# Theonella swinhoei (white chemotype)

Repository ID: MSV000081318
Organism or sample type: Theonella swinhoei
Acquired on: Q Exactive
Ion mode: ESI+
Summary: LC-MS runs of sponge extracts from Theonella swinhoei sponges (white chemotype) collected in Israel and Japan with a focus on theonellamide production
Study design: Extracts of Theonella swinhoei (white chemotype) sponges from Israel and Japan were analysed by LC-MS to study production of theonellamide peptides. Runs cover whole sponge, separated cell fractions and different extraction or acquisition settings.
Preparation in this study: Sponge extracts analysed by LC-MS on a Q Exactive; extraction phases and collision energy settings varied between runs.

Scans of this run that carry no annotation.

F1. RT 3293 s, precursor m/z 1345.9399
| m/z | rel. int. |
|---|---|
| 685.434 | 66 |
| 682.928 | 22 |
| 682.426 | 21 |
| 663.453 | 18 |
| 608.393 | 53 |
| 607.391 | 64 |
| 552.331 | 72 |
| 551.328 | 100 |
| 496.268 | 51 |
| 495.265 | 88 |

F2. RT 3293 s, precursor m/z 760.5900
| m/z | rel. int. |
|---|---|
| 718.391 | 6 |
| 686.438 | 46 |
| 685.435 | 100 |
| 683.430 | 12 |
| 682.929 | 19 |
| 682.427 | 13 |
| 607.391 | 6 |
| 551.328 | 16 |
| 496.268 | 6 |
| 495.265 | 26 |

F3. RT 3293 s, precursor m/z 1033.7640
| m/z | rel. int. |
|---|---|
| 648.424 | 9 |
| 647.421 | 16 |
| 551.328 | 12 |
| 497.271 | 6 |
| 496.268 | 35 |
| 495.265 | 100 |
| 440.206 | 17 |
| 439.203 | 56 |
| 383.140 | 16 |
| 268.263 | 12 |

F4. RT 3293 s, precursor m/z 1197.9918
| m/z | rel. int. |
|---|---|
| 552.331 | 5 |
| 551.328 | 13 |
| 497.271 | 5 |
| 496.268 | 33 |
| 495.265 | 100 |
| 440.206 | 16 |
| 439.203 | 55 |
| 384.143 | 4 |
| 383.140 | 16 |
| 282.279 | 5 |

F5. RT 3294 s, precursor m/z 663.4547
| m/z | rel. int. |
|---|---|
| 497.273 | 5 |
| 496.269 | 36 |
| 495.265 | 89 |
| 441.210 | 4 |
| 440.206 | 33 |
| 439.203 | 100 |
| 384.143 | 12 |
| 383.140 | 50 |
| 327.078 | 13 |
| 57.071 | 14 |

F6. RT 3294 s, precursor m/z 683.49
| m/z | rel. int. |
|---|---|
| 609.398 | 8 |
| 608.394 | 22 |
| 553.334 | 19 |
| 552.331 | 68 |
| 551.329 | 23 |
| 497.272 | 25 |
| 496.269 | 100 |
| 495.266 | 54 |
| 440.206 | 15 |
| 439.202 | 13 |

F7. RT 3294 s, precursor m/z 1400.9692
| m/z | rel. int. |
|---|---|
| 607.390 | 5 |
| 552.331 | 10 |
| 551.328 | 30 |
| 497.271 | 5 |
| 496.268 | 32 |
| 495.265 | 100 |
| 455.197 | 4 |
| 440.206 | 10 |
| 439.203 | 33 |
| 383.140 | 8 |

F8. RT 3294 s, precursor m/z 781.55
| m/z | rel. int. |
|---|---|
| 682.928 | 13 |
| 682.425 | 10 |
| 663.451 | 12 |
| 608.394 | 12 |
| 607.391 | 25 |
| 552.332 | 29 |
| 551.328 | 67 |
| 496.268 | 32 |
| 495.265 | 100 |
| 439.203 | 21 |

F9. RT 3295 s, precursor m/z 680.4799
| m/z | rel. int. |
|---|---|
| 552.329 | 4 |
| 551.327 | 10 |
| 497.271 | 6 |
| 496.269 | 39 |
| 495.265 | 100 |
| 440.206 | 18 |
| 439.203 | 58 |
| 384.143 | 3 |
| 383.140 | 16 |
| 57.071 | 6 |

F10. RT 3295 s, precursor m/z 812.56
| m/z | rel. int. |
|---|---|
| 685.436 | 26 |
| 683.429 | 47 |
| 682.928 | 83 |
| 682.426 | 66 |
| 607.391 | 31 |
| 552.332 | 22 |
| 551.328 | 71 |
| 496.269 | 34 |
| 495.265 | 100 |
| 439.203 | 24 |

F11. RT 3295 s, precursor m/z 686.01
| m/z | rel. int. |
|---|---|
| 554.338 | 35 |
| 553.335 | 33 |
| 551.326 | 34 |
| 498.278 | 42 |
| 497.271 | 36 |
| 496.269 | 34 |
| 495.263 | 55 |
| 447.388 | 48 |
| 446.384 | 100 |
| 439.203 | 34 |

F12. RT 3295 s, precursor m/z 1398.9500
| m/z | rel. int. |
|---|---|
| 690.415 | 16 |
| 682.426 | 15 |
| 663.453 | 20 |
| 608.394 | 16 |
| 607.391 | 68 |
| 552.331 | 24 |
| 551.328 | 100 |
| 496.268 | 21 |
| 495.265 | 89 |
| 439.203 | 15 |

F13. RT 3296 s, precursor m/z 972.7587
| m/z | rel. int. |
|---|---|
| 551.328 | 12 |
| 496.269 | 30 |
| 495.265 | 100 |
| 440.206 | 13 |
| 439.203 | 55 |
| 383.140 | 15 |
| 312.326 | 16 |
| 309.130 | 12 |
| 161.096 | 9 |
| 135.044 | 11 |

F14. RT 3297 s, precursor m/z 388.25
| m/z | rel. int. |
|---|---|
| 356.070 | 13 |
| 355.069 | 31 |
| 353.180 | 10 |
| 352.678 | 24 |
| 285.009 | 36 |
| 147.117 | 14 |
| 147.065 | 40 |
| 133.086 | 38 |
| 129.055 | 100 |
| 111.044 | 58 |

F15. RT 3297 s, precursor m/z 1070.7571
| m/z | rel. int. |
|---|---|
| 552.331 | 8 |
| 551.328 | 23 |
| 497.271 | 4 |
| 496.268 | 32 |
| 495.265 | 100 |
| 440.206 | 10 |
| 439.203 | 35 |
| 383.140 | 7 |

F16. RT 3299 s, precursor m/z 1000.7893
| m/z | rel. int. |
|---|---|
| 552.331 | 4 |
| 551.328 | 11 |
| 497.271 | 5 |
| 496.268 | 33 |
| 495.265 | 100 |
| 440.206 | 15 |
| 439.203 | 57 |
| 384.143 | 3 |
| 383.140 | 14 |

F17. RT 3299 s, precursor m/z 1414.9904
| m/z | rel. int. |
|---|---|
| 685.434 | 4 |
| 607.390 | 9 |
| 552.331 | 13 |
| 551.328 | 41 |
| 496.268 | 28 |
| 495.265 | 100 |
| 440.206 | 6 |
| 439.202 | 26 |
| 383.140 | 5 |
| 184.073 | 7 |

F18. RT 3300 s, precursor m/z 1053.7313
| m/z | rel. int. |
|---|---|
| 685.433 | 4 |
| 551.328 | 4 |
| 496.268 | 13 |
| 495.265 | 33 |
| 440.206 | 6 |
| 439.203 | 19 |
| 383.140 | 5 |
| 167.034 | 7 |
| 150.026 | 8 |
| 149.023 | 100 |

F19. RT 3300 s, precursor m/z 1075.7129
| m/z | rel. int. |
|---|---|
| 687.442 | 7 |
| 686.438 | 45 |
| 685.434 | 100 |
| 497.271 | 5 |
| 496.268 | 10 |
| 495.265 | 13 |
| 440.206 | 4 |
| 439.202 | 5 |
| 413.266 | 12 |
| 301.141 | 6 |

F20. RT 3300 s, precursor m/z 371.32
| m/z | rel. int. |
|---|---|
| 355.069 | 20 |
| 299.061 | 9 |
| 287.007 | 17 |
| 286.010 | 27 |
| 285.009 | 100 |
| 268.978 | 13 |
| 268.263 | 10 |
| 147.065 | 15 |
| 129.055 | 86 |
| 111.044 | 62 |

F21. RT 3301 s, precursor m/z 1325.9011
| m/z | rel. int. |
|---|---|
| 552.332 | 4 |
| 551.328 | 12 |
| 496.268 | 30 |
| 495.265 | 100 |
| 440.206 | 14 |
| 439.203 | 55 |
| 384.143 | 3 |
| 383.140 | 16 |
| 327.077 | 5 |

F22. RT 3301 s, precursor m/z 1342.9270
| m/z | rel. int. |
|---|---|
| 607.390 | 5 |
| 552.331 | 10 |
| 551.328 | 29 |
| 496.268 | 29 |
| 495.265 | 100 |
| 440.206 | 8 |
| 439.203 | 32 |
| 383.140 | 6 |

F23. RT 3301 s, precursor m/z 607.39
| m/z | rel. int. |
|---|---|
| 567.274 | 8 |
| 551.328 | 12 |
| 496.269 | 37 |
| 495.265 | 100 |
| 447.292 | 8 |
| 440.207 | 18 |
| 439.203 | 53 |
| 383.140 | 14 |
| 233.174 | 15 |
| 175.133 | 29 |

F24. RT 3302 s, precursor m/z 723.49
| m/z | rel. int. |
|---|---|
| 608.394 | 8 |
| 607.390 | 17 |
| 553.334 | 5 |
| 552.331 | 27 |
| 551.328 | 60 |
| 497.271 | 6 |
| 496.268 | 38 |
| 495.265 | 100 |
| 440.206 | 5 |
| 439.202 | 17 |

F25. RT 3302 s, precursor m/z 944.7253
| m/z | rel. int. |
|---|---|
| 552.331 | 4 |
| 551.328 | 11 |
| 497.272 | 4 |
| 496.269 | 32 |
| 495.265 | 100 |
| 440.206 | 15 |
| 439.203 | 56 |
| 384.143 | 4 |
| 383.140 | 15 |

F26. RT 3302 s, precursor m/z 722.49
| m/z | rel. int. |
|---|---|
| 682.929 | 5 |
| 682.425 | 4 |
| 647.421 | 5 |
| 608.394 | 7 |
| 607.391 | 19 |
| 552.331 | 21 |
| 551.328 | 64 |
| 496.268 | 29 |
| 495.265 | 100 |
| 439.202 | 15 |

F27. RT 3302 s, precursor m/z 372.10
| m/z | rel. int. |
|---|---|
| 357.068 | 7 |
| 356.070 | 9 |
| 355.069 | 22 |
| 299.061 | 8 |
| 288.007 | 3 |
| 287.007 | 20 |
| 286.010 | 29 |
| 285.009 | 100 |
| 268.978 | 12 |
| 167.055 | 3 |

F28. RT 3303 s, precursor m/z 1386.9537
| m/z | rel. int. |
|---|---|
| 607.391 | 5 |
| 552.331 | 11 |
| 551.328 | 29 |
| 497.271 | 6 |
| 496.268 | 35 |
| 495.265 | 100 |
| 440.206 | 10 |
| 439.203 | 33 |
| 383.140 | 7 |
| 236.149 | 4 |

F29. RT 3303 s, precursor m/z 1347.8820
| m/z | rel. int. |
|---|---|
| 687.441 | 6 |
| 686.438 | 43 |
| 685.434 | 100 |
| 552.331 | 8 |
| 497.272 | 16 |
| 496.268 | 30 |
| 495.265 | 24 |
| 446.383 | 6 |
| 440.206 | 10 |
| 439.203 | 9 |

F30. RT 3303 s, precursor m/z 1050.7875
| m/z | rel. int. |
|---|---|
| 682.928 | 6 |
| 682.426 | 6 |
| 552.331 | 9 |
| 551.328 | 22 |
| 497.271 | 6 |
| 496.268 | 36 |
| 495.265 | 100 |
| 440.206 | 12 |
| 439.203 | 38 |
| 383.140 | 9 |

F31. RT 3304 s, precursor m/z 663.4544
| m/z | rel. int. |
|---|---|
| 497.273 | 5 |
| 496.269 | 34 |
| 495.265 | 91 |
| 440.206 | 32 |
| 439.203 | 100 |
| 384.143 | 11 |
| 383.140 | 49 |
| 327.077 | 13 |
| 59.050 | 7 |
| 57.071 | 14 |

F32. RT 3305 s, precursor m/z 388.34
| m/z | rel. int. |
|---|---|
| 356.070 | 13 |
| 355.069 | 34 |
| 352.678 | 13 |
| 286.010 | 11 |
| 285.009 | 40 |
| 147.117 | 10 |
| 147.065 | 32 |
| 133.086 | 30 |
| 129.055 | 100 |
| 111.044 | 55 |

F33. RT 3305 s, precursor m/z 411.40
| m/z | rel. int. |
|---|---|
| 397.157 | 11 |
| 396.156 | 32 |
| 353.678 | 14 |
| 352.678 | 21 |
| 301.141 | 100 |
| 189.016 | 26 |
| 171.005 | 17 |
| 150.027 | 13 |
| 149.023 | 26 |
| 147.117 | 24 |

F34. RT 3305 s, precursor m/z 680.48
| m/z | rel. int. |
|---|---|
| 552.330 | 4 |
| 551.328 | 11 |
| 497.271 | 5 |
| 496.268 | 37 |
| 495.265 | 100 |
| 440.205 | 16 |
| 439.202 | 56 |
| 383.141 | 14 |
| 59.050 | 4 |
| 57.071 | 6 |

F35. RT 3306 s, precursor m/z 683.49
| m/z | rel. int. |
|---|---|
| 608.394 | 22 |
| 553.335 | 22 |
| 552.331 | 73 |
| 551.328 | 24 |
| 497.272 | 24 |
| 496.269 | 100 |
| 495.265 | 50 |
| 446.384 | 9 |
| 440.206 | 15 |
| 439.202 | 10 |

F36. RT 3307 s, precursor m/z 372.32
| m/z | rel. int. |
|---|---|
| 355.069 | 19 |
| 299.061 | 9 |
| 287.007 | 22 |
| 286.010 | 29 |
| 285.009 | 100 |
| 268.977 | 13 |
| 268.263 | 10 |
| 147.065 | 14 |
| 129.055 | 81 |
| 111.044 | 56 |

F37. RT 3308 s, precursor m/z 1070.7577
| m/z | rel. int. |
|---|---|
| 552.329 | 8 |
| 551.326 | 21 |
| 497.270 | 4 |
| 496.267 | 31 |
| 495.264 | 100 |
| 440.205 | 12 |
| 439.202 | 45 |
| 383.140 | 10 |
| 149.023 | 4 |

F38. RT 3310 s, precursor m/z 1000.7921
| m/z | rel. int. |
|---|---|
| 552.331 | 5 |
| 551.328 | 11 |
| 497.271 | 4 |
| 496.268 | 32 |
| 495.265 | 100 |
| 440.206 | 15 |
| 439.203 | 55 |
| 384.143 | 3 |
| 383.140 | 15 |

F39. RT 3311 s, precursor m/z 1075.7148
| m/z | rel. int. |
|---|---|
| 687.442 | 8 |
| 686.438 | 49 |
| 685.435 | 100 |
| 497.272 | 5 |
| 496.269 | 8 |
| 495.266 | 9 |
| 439.203 | 5 |
| 413.266 | 11 |
| 301.141 | 6 |

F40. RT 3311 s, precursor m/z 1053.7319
| m/z | rel. int. |
|---|---|
| 685.435 | 10 |
| 551.329 | 5 |
| 496.269 | 16 |
| 495.265 | 37 |
| 440.206 | 6 |
| 439.203 | 20 |
| 383.140 | 6 |
| 167.034 | 7 |
| 150.027 | 8 |
| 149.023 | 100 |

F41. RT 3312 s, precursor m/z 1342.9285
| m/z | rel. int. |
|---|---|
| 605.369 | 5 |
| 552.335 | 8 |
| 551.329 | 44 |
| 496.268 | 33 |
| 495.264 | 100 |
| 445.696 | 5 |
| 439.200 | 29 |
| 301.367 | 5 |
| 249.207 | 5 |

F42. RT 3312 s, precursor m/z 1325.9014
| m/z | rel. int. |
|---|---|
| 552.332 | 4 |
| 551.328 | 13 |
| 496.268 | 29 |
| 495.265 | 100 |
| 440.206 | 13 |
| 439.203 | 54 |
| 384.143 | 3 |
| 383.140 | 15 |
| 327.077 | 4 |

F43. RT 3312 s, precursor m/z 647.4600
| m/z | rel. int. |
|---|---|
| 647.458 | 100 |
| 592.401 | 4 |
| 591.397 | 6 |
| 442.295 | 9 |
| 441.291 | 26 |
| 385.229 | 4 |
| 348.180 | 2 |
| 347.176 | 12 |
| 291.114 | 4 |
| 233.174 | 3 |

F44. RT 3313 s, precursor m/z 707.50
| m/z | rel. int. |
|---|---|
| 608.394 | 10 |
| 607.391 | 20 |
| 553.335 | 6 |
| 552.332 | 29 |
| 551.328 | 69 |
| 497.272 | 7 |
| 496.268 | 38 |
| 495.265 | 100 |
| 439.203 | 16 |
| 227.200 | 9 |

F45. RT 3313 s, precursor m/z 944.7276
| m/z | rel. int. |
|---|---|
| 552.332 | 4 |
| 551.328 | 12 |
| 497.271 | 4 |
| 496.269 | 32 |
| 495.265 | 100 |
| 440.206 | 15 |
| 439.203 | 53 |
| 383.140 | 14 |
| 149.023 | 4 |
| 71.086 | 3 |

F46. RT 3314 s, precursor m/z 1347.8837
| m/z | rel. int. |
|---|---|
| 687.439 | 6 |
| 686.437 | 42 |
| 685.434 | 100 |
| 552.331 | 6 |
| 497.271 | 11 |
| 496.268 | 20 |
| 495.265 | 17 |
| 446.383 | 14 |
| 440.206 | 7 |
| 439.203 | 7 |

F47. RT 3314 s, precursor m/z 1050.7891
| m/z | rel. int. |
|---|---|
| 552.331 | 10 |
| 551.328 | 24 |
| 497.272 | 6 |
| 496.268 | 36 |
| 495.265 | 100 |
| 440.206 | 12 |
| 439.203 | 38 |
| 383.140 | 9 |

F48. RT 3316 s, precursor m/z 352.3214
| m/z | rel. int. |
|---|---|
| 123.117 | 29 |
| 109.102 | 56 |
| 97.102 | 34 |
| 95.086 | 100 |
| 83.086 | 43 |
| 81.070 | 89 |
| 71.086 | 40 |
| 69.071 | 48 |
| 67.055 | 46 |
| 57.071 | 45 |

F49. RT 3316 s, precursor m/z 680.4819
| m/z | rel. int. |
|---|---|
| 552.331 | 4 |
| 551.328 | 10 |
| 497.272 | 6 |
| 496.269 | 35 |
| 495.265 | 100 |
| 440.206 | 16 |
| 439.203 | 56 |
| 383.140 | 14 |
| 59.050 | 15 |
| 57.071 | 7 |

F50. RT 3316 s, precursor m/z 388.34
| m/z | rel. int. |
|---|---|
| 356.070 | 8 |
| 355.070 | 21 |
| 299.061 | 8 |
| 286.010 | 6 |
| 285.009 | 24 |
| 147.065 | 34 |
| 133.086 | 21 |
| 130.058 | 7 |
| 129.055 | 100 |
| 111.044 | 56 |

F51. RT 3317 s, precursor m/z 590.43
| m/z | rel. int. |
|---|---|
| 441.297 | 85 |
| 414.269 | 32 |
| 413.266 | 78 |
| 283.262 | 29 |
| 253.141 | 43 |
| 237.221 | 26 |
| 233.174 | 41 |
| 219.211 | 44 |
| 175.133 | 100 |
| 163.148 | 28 |

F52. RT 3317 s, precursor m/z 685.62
| m/z | rel. int. |
|---|---|
| 460.401 | 31 |
| 447.387 | 22 |
| 446.384 | 65 |
| 361.025 | 24 |
| 360.028 | 38 |
| 359.028 | 100 |
| 355.070 | 24 |
| 285.009 | 20 |
| 239.095 | 23 |
| 225.043 | 23 |

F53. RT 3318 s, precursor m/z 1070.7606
| m/z | rel. int. |
|---|---|
| 607.391 | 3 |
| 552.331 | 9 |
| 551.328 | 25 |
| 497.272 | 3 |
| 496.268 | 31 |
| 495.265 | 100 |
| 440.206 | 8 |
| 439.203 | 32 |
| 383.140 | 6 |

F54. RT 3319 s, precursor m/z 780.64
| m/z | rel. int. |
|---|---|
| 780.634 | 100 |
| 607.392 | 4 |
| 552.331 | 4 |
| 551.328 | 12 |
| 498.375 | 4 |
| 496.268 | 6 |
| 495.266 | 12 |
| 255.232 | 3 |
| 233.174 | 4 |
| 227.200 | 4 |

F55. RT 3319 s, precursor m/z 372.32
| m/z | rel. int. |
|---|---|
| 355.069 | 19 |
| 299.061 | 8 |
| 287.007 | 22 |
| 286.009 | 31 |
| 285.009 | 100 |
| 268.977 | 15 |
| 268.263 | 11 |
| 147.065 | 15 |
| 129.055 | 87 |
| 111.044 | 65 |

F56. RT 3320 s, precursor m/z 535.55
| m/z | rel. int. |
|---|---|
| 353.127 | 48 |
| 335.116 | 25 |
| 299.061 | 100 |
| 282.279 | 67 |
| 278.284 | 29 |
| 264.268 | 28 |
| 237.221 | 27 |
| 219.211 | 48 |
| 163.148 | 27 |
| 149.132 | 36 |

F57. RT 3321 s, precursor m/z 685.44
| m/z | rel. int. |
|---|---|
| 685.434 | 100 |
| 460.400 | 21 |
| 447.387 | 9 |
| 446.383 | 30 |
| 361.025 | 10 |
| 360.028 | 17 |
| 359.028 | 45 |
| 355.069 | 11 |
| 239.094 | 9 |
| 225.043 | 10 |

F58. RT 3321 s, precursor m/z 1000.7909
| m/z | rel. int. |
|---|---|
| 552.331 | 5 |
| 551.328 | 12 |
| 497.272 | 4 |
| 496.268 | 32 |
| 495.265 | 100 |
| 440.206 | 14 |
| 439.203 | 54 |
| 384.143 | 3 |
| 383.140 | 13 |
| 173.133 | 3 |

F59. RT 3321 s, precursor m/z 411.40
| m/z | rel. int. |
|---|---|
| 409.182 | 10 |
| 397.157 | 5 |
| 396.154 | 11 |
| 301.140 | 100 |
| 189.016 | 28 |
| 171.005 | 17 |
| 150.027 | 8 |
| 149.132 | 6 |
| 149.023 | 18 |
| 135.117 | 5 |

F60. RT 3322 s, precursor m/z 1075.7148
| m/z | rel. int. |
|---|---|
| 687.440 | 7 |
| 686.438 | 47 |
| 685.434 | 100 |
| 497.272 | 8 |
| 496.269 | 12 |
| 495.265 | 11 |
| 413.266 | 12 |
| 301.140 | 6 |
| 285.009 | 7 |
| 91.058 | 8 |

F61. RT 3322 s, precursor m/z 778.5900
| m/z | rel. int. |
|---|---|
| 685.434 | 27 |
| 551.328 | 50 |
| 523.472 | 23 |
| 495.266 | 70 |
| 284.266 | 44 |
| 283.262 | 86 |
| 256.235 | 47 |
| 255.231 | 100 |
| 233.174 | 42 |
| 227.200 | 51 |

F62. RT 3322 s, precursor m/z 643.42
| m/z | rel. int. |
|---|---|
| 641.434 | 32 |
| 563.375 | 7 |
| 414.269 | 24 |
| 413.266 | 83 |
| 309.278 | 8 |
| 301.140 | 17 |
| 283.262 | 12 |
| 254.144 | 14 |
| 253.141 | 100 |
| 233.174 | 11 |

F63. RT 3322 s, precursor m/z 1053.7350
| m/z | rel. int. |
|---|---|
| 685.434 | 13 |
| 551.328 | 4 |
| 496.268 | 15 |
| 495.265 | 35 |
| 440.206 | 6 |
| 439.203 | 19 |
| 383.140 | 5 |
| 167.034 | 8 |
| 150.027 | 8 |
| 149.023 | 100 |

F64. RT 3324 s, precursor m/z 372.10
| m/z | rel. int. |
|---|---|
| 356.070 | 8 |
| 355.069 | 17 |
| 287.007 | 19 |
| 286.010 | 28 |
| 285.009 | 100 |
| 268.977 | 11 |
| 268.263 | 10 |
| 147.065 | 12 |
| 129.055 | 74 |
| 111.044 | 53 |

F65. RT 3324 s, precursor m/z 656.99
| m/z | rel. int. |
|---|---|
| 621.413 | 35 |
| 563.375 | 35 |
| 505.336 | 34 |
| 447.292 | 37 |
| 413.266 | 37 |
| 309.279 | 32 |
| 283.262 | 40 |
| 266.172 | 38 |
| 233.174 | 100 |
| 227.200 | 48 |

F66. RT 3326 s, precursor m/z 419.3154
| m/z | rel. int. |
|---|---|
| 150.027 | 9 |
| 149.023 | 100 |
| 109.101 | 4 |
| 95.086 | 6 |
| 89.060 | 6 |
| 85.102 | 40 |
| 81.071 | 5 |
| 72.090 | 4 |
| 71.086 | 79 |
| 57.071 | 42 |

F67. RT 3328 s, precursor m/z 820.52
| m/z | rel. int. |
|---|---|
| 686.438 | 24 |
| 685.435 | 44 |
| 551.503 | 17 |
| 549.488 | 38 |
| 313.273 | 16 |
| 310.281 | 26 |
| 309.278 | 100 |
| 256.234 | 22 |
| 255.231 | 96 |
| 233.174 | 19 |

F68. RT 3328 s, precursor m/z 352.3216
| m/z | rel. int. |
|---|---|
| 311.189 | 44 |
| 109.102 | 59 |
| 97.102 | 35 |
| 95.086 | 100 |
| 83.086 | 45 |
| 81.070 | 93 |
| 71.086 | 54 |
| 69.071 | 51 |
| 67.055 | 49 |
| 57.071 | 64 |

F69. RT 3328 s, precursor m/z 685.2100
| m/z | rel. int. |
|---|---|
| 461.403 | 26 |
| 460.400 | 78 |
| 446.384 | 49 |
| 361.026 | 23 |
| 360.028 | 38 |
| 359.028 | 100 |
| 355.070 | 24 |
| 285.009 | 21 |
| 239.095 | 23 |
| 225.043 | 21 |

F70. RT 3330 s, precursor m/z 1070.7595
| m/z | rel. int. |
|---|---|
| 552.331 | 9 |
| 551.328 | 23 |
| 496.268 | 33 |
| 495.265 | 100 |
| 440.206 | 10 |
| 439.203 | 35 |
| 383.140 | 6 |
| 299.061 | 4 |
| 285.009 | 4 |
| 149.023 | 6 |

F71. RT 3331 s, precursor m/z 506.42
| m/z | rel. int. |
|---|---|
| 431.266 | 16 |
| 313.204 | 17 |
| 237.221 | 17 |
| 219.211 | 30 |
| 209.190 | 13 |
| 191.179 | 23 |
| 163.148 | 14 |
| 153.127 | 13 |
| 149.133 | 24 |
| 149.023 | 100 |

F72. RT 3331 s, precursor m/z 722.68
| m/z | rel. int. |
|---|---|
| 607.391 | 15 |
| 552.331 | 17 |
| 551.328 | 51 |
| 496.269 | 24 |
| 495.265 | 82 |
| 486.379 | 21 |
| 474.379 | 27 |
| 413.265 | 16 |
| 386.349 | 32 |
| 385.346 | 100 |

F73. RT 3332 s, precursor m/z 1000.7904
| m/z | rel. int. |
|---|---|
| 551.328 | 12 |
| 496.269 | 32 |
| 495.265 | 100 |
| 440.206 | 15 |
| 439.203 | 55 |
| 383.140 | 14 |
| 285.009 | 5 |
| 173.132 | 7 |
| 149.023 | 5 |
| 91.058 | 5 |

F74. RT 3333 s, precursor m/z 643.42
| m/z | rel. int. |
|---|---|
| 641.434 | 15 |
| 621.417 | 8 |
| 505.333 | 8 |
| 414.269 | 26 |
| 413.266 | 84 |
| 301.140 | 18 |
| 283.263 | 9 |
| 254.144 | 15 |
| 253.141 | 100 |
| 233.174 | 12 |

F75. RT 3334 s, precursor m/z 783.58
| m/z | rel. int. |
|---|---|
| 737.501 | 5 |
| 679.459 | 5 |
| 505.334 | 5 |
| 495.265 | 5 |
| 447.292 | 5 |
| 414.269 | 13 |
| 413.266 | 49 |
| 394.300 | 26 |
| 393.297 | 100 |
| 301.141 | 9 |

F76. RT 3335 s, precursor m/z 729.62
| m/z | rel. int. |
|---|---|
| 727.627 | 66 |
| 551.559 | 34 |
| 550.555 | 100 |
| 489.398 | 23 |
| 488.394 | 15 |
| 475.381 | 21 |
| 474.378 | 13 |
| 393.297 | 18 |
| 298.310 | 24 |
| 236.149 | 14 |

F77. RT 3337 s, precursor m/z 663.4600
| m/z | rel. int. |
|---|---|
| 607.391 | 3 |
| 552.331 | 11 |
| 551.328 | 28 |
| 497.272 | 7 |
| 496.269 | 38 |
| 495.266 | 100 |
| 440.206 | 9 |
| 439.203 | 28 |
| 383.139 | 5 |

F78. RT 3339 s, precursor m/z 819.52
| m/z | rel. int. |
|---|---|
| 685.434 | 71 |
| 549.487 | 78 |
| 429.239 | 60 |
| 413.265 | 52 |
| 338.342 | 56 |
| 309.279 | 100 |
| 284.294 | 57 |
| 282.279 | 46 |
| 255.231 | 67 |
| 233.175 | 65 |

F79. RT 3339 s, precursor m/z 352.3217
| m/z | rel. int. |
|---|---|
| 123.117 | 31 |
| 109.102 | 60 |
| 97.102 | 34 |
| 95.086 | 100 |
| 83.086 | 47 |
| 81.070 | 98 |
| 71.086 | 44 |
| 69.071 | 52 |
| 67.055 | 49 |
| 57.071 | 52 |

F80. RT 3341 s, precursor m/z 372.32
| m/z | rel. int. |
|---|---|
| 355.069 | 16 |
| 299.061 | 8 |
| 287.007 | 18 |
| 286.009 | 25 |
| 285.009 | 89 |
| 268.977 | 12 |
| 268.263 | 14 |
| 147.065 | 16 |
| 129.055 | 100 |
| 111.044 | 71 |

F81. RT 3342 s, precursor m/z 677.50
| m/z | rel. int. |
|---|---|
| 621.419 | 21 |
| 563.376 | 25 |
| 505.335 | 23 |
| 447.292 | 21 |
| 340.356 | 47 |
| 339.345 | 31 |
| 338.341 | 100 |
| 321.315 | 52 |
| 303.304 | 51 |
| 233.174 | 48 |

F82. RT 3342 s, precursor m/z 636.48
| m/z | rel. int. |
|---|---|
| 621.418 | 17 |
| 505.334 | 21 |
| 447.292 | 21 |
| 413.265 | 19 |
| 311.293 | 31 |
| 283.263 | 45 |
| 233.174 | 55 |
| 231.159 | 35 |
| 189.112 | 21 |
| 175.133 | 100 |

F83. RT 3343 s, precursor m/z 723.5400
| m/z | rel. int. |
|---|---|
| 551.328 | 37 |
| 495.266 | 98 |
| 486.379 | 89 |
| 474.379 | 100 |
| 468.368 | 37 |
| 456.368 | 39 |
| 385.346 | 53 |
| 236.149 | 58 |
| 184.073 | 57 |
| 175.133 | 49 |

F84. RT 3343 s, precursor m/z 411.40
| m/z | rel. int. |
|---|---|
| 409.182 | 5 |
| 301.141 | 100 |
| 189.016 | 27 |
| 171.005 | 18 |
| 150.027 | 11 |
| 149.133 | 5 |
| 149.023 | 23 |
| 137.132 | 4 |
| 135.117 | 4 |
| 123.117 | 3 |

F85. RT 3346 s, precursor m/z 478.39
| m/z | rel. int. |
|---|---|
| 227.200 | 9 |
| 219.211 | 15 |
| 191.179 | 10 |
| 177.112 | 10 |
| 167.034 | 13 |
| 163.148 | 8 |
| 149.132 | 13 |
| 149.023 | 100 |
| 135.117 | 14 |
| 133.086 | 36 |

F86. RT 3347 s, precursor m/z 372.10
| m/z | rel. int. |
|---|---|
| 355.069 | 19 |
| 299.061 | 10 |
| 287.007 | 19 |
| 286.010 | 28 |
| 285.009 | 100 |
| 268.977 | 13 |
| 268.263 | 13 |
| 147.065 | 16 |
| 129.055 | 99 |
| 111.044 | 75 |

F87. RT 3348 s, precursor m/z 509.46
| m/z | rel. int. |
|---|---|
| 509.456 | 31 |
| 429.318 | 37 |
| 393.297 | 20 |
| 237.221 | 20 |
| 219.211 | 42 |
| 191.179 | 25 |
| 163.148 | 22 |
| 153.127 | 19 |
| 149.132 | 38 |
| 149.023 | 100 |

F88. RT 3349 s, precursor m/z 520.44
| m/z | rel. int. |
|---|---|
| 344.975 | 23 |
| 301.059 | 16 |
| 300.061 | 27 |
| 299.061 | 100 |
| 264.268 | 33 |
| 191.179 | 11 |
| 167.055 | 15 |
| 149.132 | 14 |
| 149.045 | 22 |
| 149.024 | 13 |

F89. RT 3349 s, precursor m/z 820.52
| m/z | rel. int. |
|---|---|
| 685.438 | 48 |
| 679.461 | 49 |
| 551.503 | 42 |
| 549.487 | 100 |
| 413.264 | 49 |
| 313.273 | 59 |
| 311.293 | 43 |
| 309.278 | 73 |
| 255.232 | 46 |
| 233.174 | 64 |

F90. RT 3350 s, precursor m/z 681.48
| m/z | rel. int. |
|---|---|
| 679.456 | 7 |
| 608.394 | 10 |
| 607.391 | 20 |
| 553.334 | 6 |
| 552.331 | 30 |
| 551.328 | 65 |
| 497.272 | 8 |
| 496.268 | 38 |
| 495.265 | 100 |
| 439.203 | 17 |

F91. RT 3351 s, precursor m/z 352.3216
| m/z | rel. int. |
|---|---|
| 123.117 | 29 |
| 109.101 | 56 |
| 97.102 | 34 |
| 95.086 | 100 |
| 83.086 | 47 |
| 81.070 | 94 |
| 71.086 | 44 |
| 69.071 | 48 |
| 67.055 | 47 |
| 57.071 | 50 |

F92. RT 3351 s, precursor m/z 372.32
| m/z | rel. int. |
|---|---|
| 355.069 | 18 |
| 287.007 | 21 |
| 286.010 | 30 |
| 285.009 | 100 |
| 268.977 | 13 |
| 268.263 | 14 |
| 147.065 | 16 |
| 130.058 | 9 |
| 129.055 | 99 |
| 111.044 | 76 |

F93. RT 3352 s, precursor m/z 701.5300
| m/z | rel. int. |
|---|---|
| 699.972 | 9 |
| 699.632 | 100 |
| 699.481 | 9 |
| 698.628 | 19 |
| 462.405 | 15 |
| 461.402 | 68 |
| 460.399 | 58 |
| 447.387 | 13 |
| 446.384 | 11 |

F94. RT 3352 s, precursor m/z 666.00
| m/z | rel. int. |
|---|---|
| 552.331 | 21 |
| 551.328 | 25 |
| 497.272 | 15 |
| 496.269 | 71 |
| 495.265 | 100 |
| 440.206 | 17 |
| 439.203 | 33 |
| 383.140 | 8 |
| 359.028 | 16 |
| 311.294 | 7 |

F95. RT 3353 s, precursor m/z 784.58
| m/z | rel. int. |
|---|---|
| 621.418 | 7 |
| 563.376 | 7 |
| 505.334 | 7 |
| 414.269 | 17 |
| 413.266 | 48 |
| 396.420 | 9 |
| 394.300 | 30 |
| 393.297 | 100 |
| 301.141 | 9 |
| 233.175 | 6 |

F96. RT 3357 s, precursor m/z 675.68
| m/z | rel. int. |
|---|---|
| 621.418 | 13 |
| 340.356 | 24 |
| 339.344 | 27 |
| 338.341 | 100 |
| 322.319 | 16 |
| 321.315 | 63 |
| 304.307 | 14 |
| 303.304 | 61 |
| 283.262 | 12 |
| 233.175 | 32 |

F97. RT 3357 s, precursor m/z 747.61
| m/z | rel. int. |
|---|---|
| 737.503 | 44 |
| 679.461 | 38 |
| 621.417 | 39 |
| 563.373 | 42 |
| 447.292 | 41 |
| 413.263 | 37 |
| 353.128 | 32 |
| 283.262 | 50 |
| 255.231 | 32 |
| 233.174 | 100 |

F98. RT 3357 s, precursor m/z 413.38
| m/z | rel. int. |
|---|---|
| 313.204 | 6 |
| 302.143 | 22 |
| 301.141 | 100 |
| 189.016 | 26 |
| 175.148 | 3 |
| 171.006 | 22 |
| 149.133 | 4 |
| 135.117 | 3 |
| 133.086 | 4 |
| 123.117 | 4 |

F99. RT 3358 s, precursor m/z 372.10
| m/z | rel. int. |
|---|---|
| 356.070 | 8 |
| 355.069 | 19 |
| 287.007 | 22 |
| 286.010 | 30 |
| 285.009 | 100 |
| 268.977 | 13 |
| 268.263 | 9 |
| 147.065 | 13 |
| 129.055 | 74 |
| 111.044 | 55 |

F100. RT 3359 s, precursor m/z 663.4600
| m/z | rel. int. |
|---|---|
| 552.332 | 11 |
| 551.328 | 26 |
| 497.273 | 6 |
| 496.269 | 36 |
| 495.266 | 100 |
| 440.206 | 9 |
| 439.203 | 27 |
| 383.141 | 4 |
| 361.274 | 6 |
| 259.242 | 5 |

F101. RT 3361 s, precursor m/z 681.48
| m/z | rel. int. |
|---|---|
| 608.394 | 11 |
| 607.391 | 20 |
| 552.331 | 30 |
| 551.328 | 68 |
| 497.272 | 8 |
| 496.269 | 38 |
| 495.265 | 100 |
| 439.203 | 15 |
| 361.273 | 14 |
| 259.242 | 14 |

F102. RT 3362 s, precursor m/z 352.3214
| m/z | rel. int. |
|---|---|
| 123.117 | 30 |
| 109.101 | 59 |
| 97.102 | 34 |
| 95.086 | 100 |
| 83.086 | 48 |
| 81.070 | 92 |
| 71.086 | 43 |
| 69.071 | 52 |
| 67.055 | 52 |
| 57.071 | 48 |

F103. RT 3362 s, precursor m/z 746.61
| m/z | rel. int. |
|---|---|
| 744.841 | 49 |
| 737.494 | 41 |
| 621.419 | 42 |
| 505.334 | 37 |
| 447.295 | 41 |
| 413.267 | 40 |
| 355.280 | 35 |
| 283.262 | 100 |
| 255.232 | 58 |
| 233.174 | 82 |

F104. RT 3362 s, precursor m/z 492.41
| m/z | rel. int. |
|---|---|
| 417.250 | 7 |
| 413.323 | 8 |
| 353.126 | 7 |
| 313.204 | 6 |
| 208.105 | 7 |
| 207.101 | 36 |
| 167.034 | 15 |
| 165.091 | 7 |
| 149.132 | 9 |
| 149.023 | 100 |

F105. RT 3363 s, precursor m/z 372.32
| m/z | rel. int. |
|---|---|
| 355.069 | 18 |
| 299.061 | 9 |
| 287.007 | 20 |
| 286.010 | 31 |
| 285.009 | 100 |
| 268.978 | 13 |
| 268.263 | 11 |
| 147.065 | 12 |
| 129.055 | 71 |
| 111.044 | 51 |

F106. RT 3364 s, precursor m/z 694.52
| m/z | rel. int. |
|---|---|
| 551.327 | 9 |
| 495.265 | 16 |
| 472.399 | 45 |
| 446.383 | 100 |
| 414.269 | 11 |
| 413.377 | 20 |
| 413.265 | 35 |
| 311.294 | 30 |
| 309.278 | 11 |
| 233.174 | 16 |

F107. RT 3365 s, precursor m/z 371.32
| m/z | rel. int. |
|---|---|
| 356.070 | 9 |
| 355.069 | 17 |
| 287.007 | 17 |
| 286.009 | 26 |
| 285.009 | 100 |
| 268.977 | 12 |
| 268.263 | 15 |
| 147.065 | 17 |
| 129.055 | 95 |
| 111.044 | 67 |

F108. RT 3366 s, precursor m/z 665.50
| m/z | rel. int. |
|---|---|
| 552.331 | 13 |
| 551.328 | 25 |
| 497.272 | 11 |
| 496.268 | 48 |
| 495.265 | 100 |
| 440.206 | 13 |
| 439.203 | 32 |
| 383.140 | 7 |
| 361.273 | 21 |
| 259.242 | 16 |

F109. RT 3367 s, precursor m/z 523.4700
| m/z | rel. int. |
|---|---|
| 346.974 | 39 |
| 302.058 | 30 |
| 301.059 | 100 |
| 300.061 | 61 |
| 299.061 | 91 |
| 225.043 | 13 |
| 219.211 | 13 |
| 167.055 | 25 |
| 149.045 | 13 |
| 149.023 | 28 |

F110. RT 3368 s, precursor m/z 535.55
| m/z | rel. int. |
|---|---|
| 413.265 | 32 |
| 353.127 | 32 |
| 299.305 | 23 |
| 299.061 | 88 |
| 282.279 | 100 |
| 281.295 | 26 |
| 237.221 | 34 |
| 219.211 | 60 |
| 163.148 | 32 |
| 149.132 | 40 |

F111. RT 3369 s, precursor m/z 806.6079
| m/z | rel. int. |
|---|---|
| 185.077 | 5 |
| 184.073 | 100 |
| 149.023 | 3 |
| 144.175 | 9 |
| 125.000 | 7 |
| 117.091 | 3 |
| 86.097 | 15 |
| 59.050 | 17 |
| 57.034 | 3 |

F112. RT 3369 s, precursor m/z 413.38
| m/z | rel. int. |
|---|---|
| 413.377 | 21 |
| 395.366 | 5 |
| 302.144 | 21 |
| 301.141 | 100 |
| 285.276 | 4 |
| 189.016 | 29 |
| 171.005 | 19 |
| 149.133 | 4 |
| 135.117 | 4 |
| 123.117 | 5 |

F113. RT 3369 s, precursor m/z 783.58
| m/z | rel. int. |
|---|---|
| 737.502 | 12 |
| 679.459 | 9 |
| 621.419 | 9 |
| 563.374 | 10 |
| 447.293 | 10 |
| 414.270 | 13 |
| 413.266 | 48 |
| 394.301 | 25 |
| 393.297 | 100 |
| 389.250 | 9 |

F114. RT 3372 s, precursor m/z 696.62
| m/z | rel. int. |
|---|---|
| 696.613 | 65 |
| 505.334 | 6 |
| 472.399 | 14 |
| 460.400 | 100 |
| 447.387 | 16 |
| 447.292 | 6 |
| 446.383 | 65 |
| 413.266 | 11 |
| 311.294 | 13 |
| 233.174 | 6 |

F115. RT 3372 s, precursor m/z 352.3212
| m/z | rel. int. |
|---|---|
| 123.117 | 26 |
| 109.101 | 58 |
| 97.102 | 32 |
| 95.086 | 100 |
| 83.086 | 44 |
| 81.070 | 92 |
| 71.086 | 38 |
| 69.071 | 53 |
| 67.055 | 49 |
| 57.071 | 45 |

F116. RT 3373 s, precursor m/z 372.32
| m/z | rel. int. |
|---|---|
| 355.069 | 18 |
| 299.062 | 8 |
| 287.006 | 21 |
| 286.009 | 31 |
| 285.009 | 100 |
| 268.977 | 12 |
| 268.263 | 14 |
| 147.065 | 16 |
| 129.055 | 86 |
| 111.044 | 63 |

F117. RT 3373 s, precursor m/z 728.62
| m/z | rel. int. |
|---|---|
| 728.611 | 78 |
| 726.623 | 100 |
| 621.418 | 23 |
| 505.334 | 26 |
| 489.398 | 29 |
| 488.394 | 64 |
| 474.379 | 41 |
| 447.293 | 27 |
| 236.149 | 32 |
| 233.174 | 36 |

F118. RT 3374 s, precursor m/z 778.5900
| m/z | rel. int. |
|---|---|
| 737.501 | 25 |
| 679.459 | 22 |
| 563.376 | 20 |
| 505.335 | 19 |
| 255.231 | 21 |
| 233.174 | 25 |
| 227.200 | 31 |
| 184.073 | 100 |
| 175.133 | 46 |
| 167.034 | 29 |
